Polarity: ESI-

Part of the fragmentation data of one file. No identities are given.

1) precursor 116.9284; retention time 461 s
STRONG:
116.929	99.926
WEAK:
100.926

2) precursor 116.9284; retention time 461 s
STRONG:
116.928	99.926
WEAK:
100.926

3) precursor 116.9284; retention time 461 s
STRONG:
116.929	99.926
WEAK:
100.926

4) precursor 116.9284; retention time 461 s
STRONG:
116.929	99.926
WEAK:
100.926

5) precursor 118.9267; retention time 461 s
STRONG:
118.926	101.924

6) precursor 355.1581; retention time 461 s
STRONG:
116.929	309.317	99.926	355.159	115.921
MEDIUM:
353.308	337.313	307.300

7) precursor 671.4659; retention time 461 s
STRONG:
671.466

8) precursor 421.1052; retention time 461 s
STRONG:
96.960	377.286

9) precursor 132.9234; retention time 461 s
STRONG:
115.921
WEAK:
132.923

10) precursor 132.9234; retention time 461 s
STRONG:
115.921
WEAK:
132.924

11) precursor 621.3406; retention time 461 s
STRONG:
621.341

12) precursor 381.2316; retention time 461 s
STRONG:
381.232

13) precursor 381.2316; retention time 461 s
STRONG:
381.232
MEDIUM:
96.960

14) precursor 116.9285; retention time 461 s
STRONG:
116.929
MEDIUM:
99.926

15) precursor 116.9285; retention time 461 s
STRONG:
116.929
MEDIUM:
99.926
WEAK:
100.926

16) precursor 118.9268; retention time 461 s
STRONG:
118.926
MEDIUM:
101.924

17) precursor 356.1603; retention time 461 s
STRONG:
356.161
MEDIUM:
116.929	117.929	99.926	310.320	115.921
WEAK:
100.926

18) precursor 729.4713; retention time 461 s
STRONG:
729.471

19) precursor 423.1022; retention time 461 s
STRONG:
116.928	115.921	355.158
MEDIUM:
117.929	356.160	421.105	419.108	114.934	327.290
WEAK:
423.102	118.927	113.926	285.207

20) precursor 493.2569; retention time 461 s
STRONG:
493.257

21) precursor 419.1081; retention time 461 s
STRONG:
419.172	419.326	419.259

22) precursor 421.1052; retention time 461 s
STRONG:
116.928	115.921	355.158
MEDIUM:
117.929	356.160	421.105	419.108	114.934	327.290
WEAK:
118.927	113.926	285.207

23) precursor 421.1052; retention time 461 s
STRONG:
80.965
MEDIUM:
377.284	152.996

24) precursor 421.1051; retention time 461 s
STRONG:
377.285

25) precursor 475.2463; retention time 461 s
STRONG:
475.246

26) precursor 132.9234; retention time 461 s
STRONG:
115.921
MEDIUM:
132.923

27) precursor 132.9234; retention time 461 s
STRONG:
115.921
MEDIUM:
132.923

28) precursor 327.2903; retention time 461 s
STRONG:
327.291	59.014

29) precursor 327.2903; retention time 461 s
STRONG:
327.291	59.013

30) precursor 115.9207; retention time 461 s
STRONG:
115.921	99.926

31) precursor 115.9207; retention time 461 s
STRONG:
115.921
MEDIUM:
99.926

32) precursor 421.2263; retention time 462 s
STRONG:
421.227	80.965

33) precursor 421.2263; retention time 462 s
STRONG:
421.226	80.965
WEAK:
352.096

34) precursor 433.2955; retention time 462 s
STRONG:
433.295

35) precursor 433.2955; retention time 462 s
STRONG:
355.321	116.928	115.921	299.259	356.325	355.158
MEDIUM:
351.186	433.295	353.183	144.923	117.929	99.926	300.262	100.934	327.290	356.160
WEAK:
421.105	134.895	114.934	352.189	357.328	419.108	389.160	387.163	113.926	391.298	368.280	118.927

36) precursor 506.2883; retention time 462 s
STRONG:
506.288

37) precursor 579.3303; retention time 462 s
STRONG:
579.330

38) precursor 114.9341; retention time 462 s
STRONG:
114.934
MEDIUM:
97.931
WEAK:
99.926

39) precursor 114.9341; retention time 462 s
STRONG:
114.934
MEDIUM:
97.931
WEAK:
99.926

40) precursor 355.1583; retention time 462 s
STRONG:
355.160	309.317
MEDIUM:
116.928

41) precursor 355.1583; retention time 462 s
STRONG:
355.158	116.929
MEDIUM:
99.926	115.921
WEAK:
309.317

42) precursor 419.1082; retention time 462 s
STRONG:
419.315	419.169	419.261

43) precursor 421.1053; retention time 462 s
STRONG:
377.285

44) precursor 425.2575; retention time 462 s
STRONG:
425.257	423.251

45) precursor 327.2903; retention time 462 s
STRONG:
327.291	59.013

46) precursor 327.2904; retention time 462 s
STRONG:
327.291	59.014

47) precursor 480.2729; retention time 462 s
STRONG:
480.273

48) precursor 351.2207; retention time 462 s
STRONG:
351.221

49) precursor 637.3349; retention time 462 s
STRONG:
637.335

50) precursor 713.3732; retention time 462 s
STRONG:
713.373

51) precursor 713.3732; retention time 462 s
STRONG:
713.369	677.396	641.419
MEDIUM:
605.443	311.223
WEAK:
293.212
